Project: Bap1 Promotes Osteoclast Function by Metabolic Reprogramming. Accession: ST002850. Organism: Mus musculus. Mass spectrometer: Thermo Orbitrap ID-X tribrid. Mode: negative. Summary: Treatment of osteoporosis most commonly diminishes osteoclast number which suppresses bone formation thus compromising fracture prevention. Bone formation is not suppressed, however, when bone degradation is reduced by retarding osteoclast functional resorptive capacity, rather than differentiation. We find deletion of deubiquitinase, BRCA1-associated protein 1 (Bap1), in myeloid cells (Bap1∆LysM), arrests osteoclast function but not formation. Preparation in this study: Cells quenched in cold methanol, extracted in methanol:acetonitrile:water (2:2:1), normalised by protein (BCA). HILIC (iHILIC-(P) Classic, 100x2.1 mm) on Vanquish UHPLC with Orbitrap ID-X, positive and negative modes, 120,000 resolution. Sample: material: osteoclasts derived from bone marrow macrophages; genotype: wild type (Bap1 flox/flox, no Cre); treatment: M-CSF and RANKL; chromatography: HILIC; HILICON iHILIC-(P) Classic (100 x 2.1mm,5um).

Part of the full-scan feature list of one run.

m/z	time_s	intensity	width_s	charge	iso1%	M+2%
443.189	249	4.5e3	10	-	-	-
127.051	249	4.3e3	68	-	-	-
479.223	249	3.5e3	10	-	-	-
305.081	250	3.9e4	7	-	-	-
225.099	250	3.8e4	7	-	-	-
245.114	250	3.2e4	12	1	9	-
80.965	250	3.1e4	7	-	-	-
290.099	250	2.5e4	7	-	-	-
290.088	250	2.5e4	5	-	-	-
342.096	250	2.5e4	9	2	36	-
279.099	250	2.4e4	7	1	18	-
227.104	250	2.4e4	5	-	-	-
278.055	250	2.3e4	7	-	-	-
307.128	250	2.3e4	7	-	-	-
116.035	250	2.0e4	45	-	-	-
302.136	250	1.5e4	9	-	-	-
126.003	250	9.0e3	10	-	-	-
118.051	250	7.9e3	33	-	-	-
686.203	250	7.3e3	17	-	-	-
176.076	250	6.4e3	12	-	-	-
68.996	250	6.3e3	31	-	-	-
229.072	250	4.9e3	14	-	-	-
315.131	250	4.2e3	9	-	-	-
112.999	250	4.1e3	124	-	-	-
167.837	250	3.4e3	19	-	-	-
134.061	250	2.4e3	65	-	-	-
386.114	252	3.9e4	7	-	-	-
232.094	252	3.3e4	10	-	-	-
178.051	252	3.1e4	71	-	-	-
88.004	252	2.3e4	12	-	-	-
417.199	252	1.6e4	12	-	-	-
111.020	252	1.6e4	21	-	-	-
166.044	252	1.5e4	7	-	-	-
96.977	252	1.2e4	24	-	-	-
184.020	252	1.1e4	7	-	-	-
545.257	252	8.4e3	9	-	-	-
382.083	252	7.4e3	10	-	-	-
433.194	252	6.5e3	7	-	-	-
797.936	252	6.4e3	9	-	-	-
449.238	252	6.3e3	12	-	-	-
500.237	252	6.0e3	10	-	-	-
220.083	252	5.9e3	26	-	-	-
215.093	252	5.2e3	19	-	-	-
422.168	252	5.0e3	7	-	-	-
280.052	252	4.7e3	9	-	-	-
554.257	252	4.3e3	15	-	-	-
174.986	252	4.0e3	16	-	-	-
233.103	252	3.8e3	19	-	-	-
133.052	252	3.7e3	12	-	-	-
219.087	252	3.3e3	24	-	-	-
144.057	252	2.6e3	54	-	-	-
122.036	252	2.4e3	37	-	-	-
83.025	254	4.1e4	58	-	-	-
134.047	254	3.2e4	9	-	-	-
262.105	254	3.0e4	9	-	-	-
123.902	254	2.3e4	38	-	-	-
75.009	254	1.9e4	63	-	-	-
117.019	254	1.7e4	40	-	-	-
486.276	254	8.2e3	12	-	-	-
374.168	254	7.6e3	16	-	-	-
201.088	254	6.6e3	9	-	-	-
394.162	254	6.1e3	7	-	-	-
126.031	254	4.8e3	73	-	-	-
396.189	254	4.4e3	19	-	-	-
399.273	254	2.6e3	12	-	-	-
283.069	256	3.1e4	7	-	-	-
112.052	256	3.0e4	10	-	-	-
159.041	256	1.9e4	7	-	-	-
407.157	256	5.8e3	10	-	-	-
363.152	256	4.4e3	9	-	-	-
153.030	256	4.0e3	23	-	-	-
203.013	256	3.6e3	9	-	-	-
518.246	256	3.4e3	7	-	-	-
389.223	256	3.2e3	10	-	-	-
141.030	256	3.1e3	28	-	-	-
245.103	256	2.9e3	19	-	-	-
143.046	256	2.9e3	19	-	-	-
96.960	256	2.8e3	39	-	-	-
271.228	256	2.2e3	9	-	-	-
283.078	257	2.2e4	39	-	-	-
243.062	257	2.0e4	10	-	-	-
228.099	257	1.1e4	7	-	-	-
142.051	257	1.1e4	73	-	-	-
185.012	257	1.0e4	7	-	-	-
302.099	257	9.9e3	9	-	-	-
333.141	257	9.6e3	16	-	-	-
285.084	257	9.4e3	10	-	-	-
109.041	257	9.3e3	26	-	-	-
403.183	257	8.2e3	12	-	-	-
342.142	257	7.1e3	14	-	-	-
110.036	257	6.8e3	16	-	-	-
180.034	257	6.0e3	7	-	-	-
201.077	257	3.6e3	39	-	-	-
113.061	257	3.5e3	25	-	-	-
264.060	257	3.3e3	12	-	-	-
513.341	257	3.1e3	28	-	-	-
658.865	257	3.1e3	7	-	-	-
152.046	257	2.4e3	11	-	-	-
96.970	259	3.7e4	11	-	-	-
89.024	259	3.6e4	34	-	-	-
